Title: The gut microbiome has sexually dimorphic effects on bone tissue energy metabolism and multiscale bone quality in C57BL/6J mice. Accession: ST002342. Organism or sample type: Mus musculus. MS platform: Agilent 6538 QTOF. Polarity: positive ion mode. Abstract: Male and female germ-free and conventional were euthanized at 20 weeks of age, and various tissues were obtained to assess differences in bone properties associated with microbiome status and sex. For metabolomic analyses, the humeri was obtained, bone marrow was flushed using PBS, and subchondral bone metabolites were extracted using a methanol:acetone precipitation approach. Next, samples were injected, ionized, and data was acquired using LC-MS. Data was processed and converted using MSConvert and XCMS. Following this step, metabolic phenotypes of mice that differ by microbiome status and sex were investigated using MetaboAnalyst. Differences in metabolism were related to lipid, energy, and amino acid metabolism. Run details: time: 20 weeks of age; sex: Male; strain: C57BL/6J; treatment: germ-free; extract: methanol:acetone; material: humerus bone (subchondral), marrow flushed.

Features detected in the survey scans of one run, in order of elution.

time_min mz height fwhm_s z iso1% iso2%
11.22 289.119 1.1e3 35 - - -
11.22 102.007 8.7e2 11 - - -
11.24 111.943 2.5e3 12 - - -
11.24 132.099 1.3e3 11 - - -
11.27 1521.944 8.2e2 18 - - -
11.29 102.127 2.1e3 71 - - -
11.29 105.940 2.0e3 86 - - -
11.29 134.887 1.2e3 8 - - -
11.29 175.915 1.2e3 19 - - -
11.31 141.953 3.1e3 59 - - -
11.31 126.997 1.9e3 94 - - -
11.31 158.946 1.1e3 19 - - -
11.33 217.103 4.0e3 38 - - -
11.33 220.880 1.4e3 16 - - -
11.33 288.912 1.3e3 5 - - -
11.33 236.851 1.1e3 23 - - -
11.33 175.118 1.1e3 19 - - -
11.33 178.884 1.0e3 18 - - -
11.33 250.174 8.7e2 14 - - -
11.33 124.183 8.4e2 18 - - -
11.33 124.245 7.6e2 16 - - -
11.36 285.271 1.5e3 15 - - -
11.38 198.121 1.3e3 12 - - -
11.38 141.933 1.3e3 33 - - -
11.38 172.089 9.4e2 12 - - -
11.42 137.102 3.8e3 16 - - -
11.42 126.965 2.3e3 14 - - -
11.42 113.935 2.2e3 7 - - -
11.42 162.123 2.0e3 34 - - -
11.42 158.972 1.6e3 25 - - -
11.45 115.960 2.3e3 11 - - -
11.45 132.063 1.5e3 11 - - -
11.45 172.856 1.4e3 27 - - -
11.47 214.838 1.7e3 83 - - -
11.49 116.947 1.1e3 15 - - -
11.52 226.152 1.4e3 46 - - -
11.54 110.067 1.6e3 68 - - -
11.54 144.923 1.2e3 16 - - -
11.54 139.117 9.4e2 14 - - -
11.54 250.174 8.4e2 11 - - -
11.56 124.963 5.0e3 132 - - -
11.56 157.886 1.3e3 15 - - -
11.56 126.089 9.5e2 11 - - -
11.58 305.154 1.8e3 33 - - -
11.61 246.857 1.4e3 23 - - -
11.61 134.891 1.4e3 26 - - -
11.63 120.964 3.3e3 48 - - -
11.63 102.937 1.8e3 15 - - -
11.63 273.891 7.9e2 14 - - -
11.65 113.935 1.9e3 23 - - -
11.65 124.160 1.1e3 19 - - -
11.65 110.974 1.0e3 10 - - -
11.67 241.877 1.8e3 106 - - -
11.67 110.956 1.2e3 11 - - -
11.67 110.056 1.1e3 38 - - -
11.70 162.123 2.0e3 53 - - -
11.70 175.915 1.4e3 72 - - -
11.72 126.957 2.7e3 18 - - -
11.72 175.118 1.0e3 11 - - -
11.72 1243.956 9.2e2 29 - - -
11.74 217.097 4.0e3 26 - - -
11.74 245.095 1.7e3 133 - - -
11.74 285.276 1.7e3 31 - - -
11.74 519.879 1.4e3 7 - - -
11.74 197.910 1.3e3 12 - - -
11.74 220.880 1.2e3 22 - - -
11.76 125.960 1.0e3 18 - - -
11.79 139.100 1.8e3 38 - - -
11.81 114.951 1.8e3 20 - - -
11.81 124.986 9.6e2 16 - - -
11.83 133.924 2.0e3 71 - - -
11.83 161.977 1.8e3 57 - - -
11.83 116.928 1.3e3 46 - - -
11.86 158.959 1.6e3 172 - - -
11.86 160.947 1.1e3 12 - - -
11.86 116.970 8.7e2 18 - - -
11.88 120.078 1.5e3 30 - - -
11.88 144.923 1.0e3 18 - - -
11.90 124.148 2.3e3 23 - - -
11.90 305.148 2.0e3 12 - - -
11.90 285.271 1.7e3 16 - - -
11.92 164.925 2.1e3 49 - - -
11.92 236.851 9.4e2 7 - - -
11.95 200.852 1.9e3 45 - - -
11.95 157.886 1.3e3 19 - - -
11.95 132.099 9.5e2 14 - - -
11.97 137.962 2.9e3 25 - - -
11.97 152.901 1.1e3 14 - - -
11.97 1521.951 1.1e3 95 - - -
11.99 226.948 2.6e3 56 - - -
11.99 297.164 9.1e2 7 - - -
12.01 161.101 1.5e3 14 - - -
12.01 124.175 7.7e2 20 - - -
12.04 148.110 2.1e3 102 - - -
12.06 246.857 1.4e3 33 - - -
12.06 220.932 1.3e3 35 - - -
12.06 130.155 1.1e3 22 - - -
12.08 217.103 3.7e3 23 - - -
12.08 137.958 2.0e3 8 - - -
12.08 134.891 1.1e3 27 - - -
12.11 121.086 1.2e3 19 - - -
12.11 437.183 1.2e3 11 - - -
12.13 113.939 1.5e3 16 - - -
12.13 197.910 1.2e3 63 - - -
12.15 214.136 1.7e3 40 - - -
12.17 128.948 1.5e3 27 - - -
12.17 126.062 1.1e3 8 - - -
12.17 221.874 1.1e3 11 - - -
12.17 139.117 9.5e2 11 - - -
12.20 120.964 2.4e3 15 - - -
12.20 291.187 7.3e2 5 - - -
12.22 137.962 2.6e3 15 - - -
12.24 102.127 1.9e3 8 - - -
12.24 297.164 1.4e3 5 - - -
12.24 110.067 1.2e3 35 - - -
12.26 124.160 9.9e2 16 - - -
12.33 158.972 1.6e3 67 - - -
12.33 319.219 9.2e2 14 - - -
12.36 217.103 3.9e3 12 - - -
12.36 124.148 2.1e3 8 - - -
12.36 100.074 1.2e3 40 - - -
12.36 193.991 1.1e3 22 - - -
12.38 120.968 3.0e3 19 - - -
12.38 301.134 1.4e3 76 - - -
12.38 116.947 6.8e2 16 - - -
12.40 217.097 4.5e3 16 - - -
12.40 213.886 2.1e3 57 - - -
12.40 243.936 1.3e3 23 - - -
12.42 132.063 1.3e3 42 - - -
12.42 192.937 1.1e3 20 - - -
12.42 148.089 9.1e2 14 - - -
12.45 299.892 7.8e2 14 - - -
12.47 126.961 2.1e3 16 - - -
12.47 289.119 1.1e3 26 - - -
12.49 113.935 2.2e3 30 - - -
12.49 111.943 2.1e3 22 - - -
12.49 245.095 1.6e3 52 - - -
12.49 246.857 1.3e3 11 - - -
12.49 154.890 8.6e2 12 - - -
12.51 241.877 1.3e3 14 - - -
12.51 130.155 1.0e3 8 - - -
12.54 141.953 2.8e3 29 - - -
12.54 139.104 1.6e3 23 - - -
12.54 126.089 1.4e3 35 - - -
12.56 305.154 1.5e3 12 - - -
12.56 128.948 1.4e3 18 - - -
12.56 122.946 1.4e3 27 - - -
12.56 140.911 1.3e3 12 - - -
12.56 1243.958 1.1e3 64 - - -
12.56 230.900 1.1e3 15 - - -
12.58 102.127 1.9e3 14 - - -
12.58 126.997 1.5e3 127 - - -
12.58 381.291 1.2e3 46 - - -
12.58 214.838 1.1e3 15 - - -
12.60 137.962 2.9e3 93 - - -
12.60 291.187 1.1e3 27 - - -
12.60 125.960 9.1e2 7 - - -
12.63 132.099 1.1e3 44 - - -
12.65 285.276 2.2e3 16 - - -
12.65 204.884 1.6e3 11 - - -
12.65 161.977 1.6e3 63 - - -
12.65 128.960 1.1e3 20 - - -
12.65 267.113 9.0e2 12 - - -
12.67 200.852 1.6e3 19 - - -
12.67 214.136 1.5e3 136 - - -
12.67 172.856 1.0e3 12 - - -
12.76 102.127 1.8e3 22 - - -
12.76 102.053 1.3e3 19 - - -
12.76 141.933 1.2e3 20 - - -
12.76 193.991 1.1e3 14 - - -
12.79 121.086 1.6e3 45 - - -
12.79 109.099 1.6e3 14 - - -
12.79 179.904 1.2e3 10 - - -
12.81 116.928 1.4e3 29 - - -
12.81 297.164 1.3e3 18 - - -
12.81 256.902 1.2e3 20 - - -
12.81 99.998 7.1e2 10 - - -
12.85 111.940 2.1e3 27 - - -
12.85 241.877 1.5e3 27 - - -
12.85 215.083 1.4e3 11 - - -
12.88 126.957 2.2e3 15 - - -
12.88 166.128 1.3e3 30 - - -
12.88 220.880 9.2e2 8 - - -
12.88 215.119 8.3e2 11 - - -
12.90 305.154 1.6e3 8 - - -
12.90 128.948 1.4e3 30 - - -
12.90 120.078 1.1e3 15 - - -
12.92 204.884 1.5e3 8 - - -
12.92 240.839 1.0e3 8 - - -
12.95 140.911 1.0e3 10 - - -
12.95 267.261 7.9e2 19 - - -
12.97 288.918 1.9e3 148 - - -
12.97 143.991 1.8e3 8 - - -
12.97 243.936 1.7e3 68 - - -
12.97 157.886 9.8e2 25 - - -
12.97 297.158 8.2e2 8 - - -
12.99 126.965 2.1e3 11 - - -
12.99 305.148 1.2e3 8 - - -
12.99 125.960 1.1e3 16 - - -
13.01 148.110 1.6e3 27 - - -
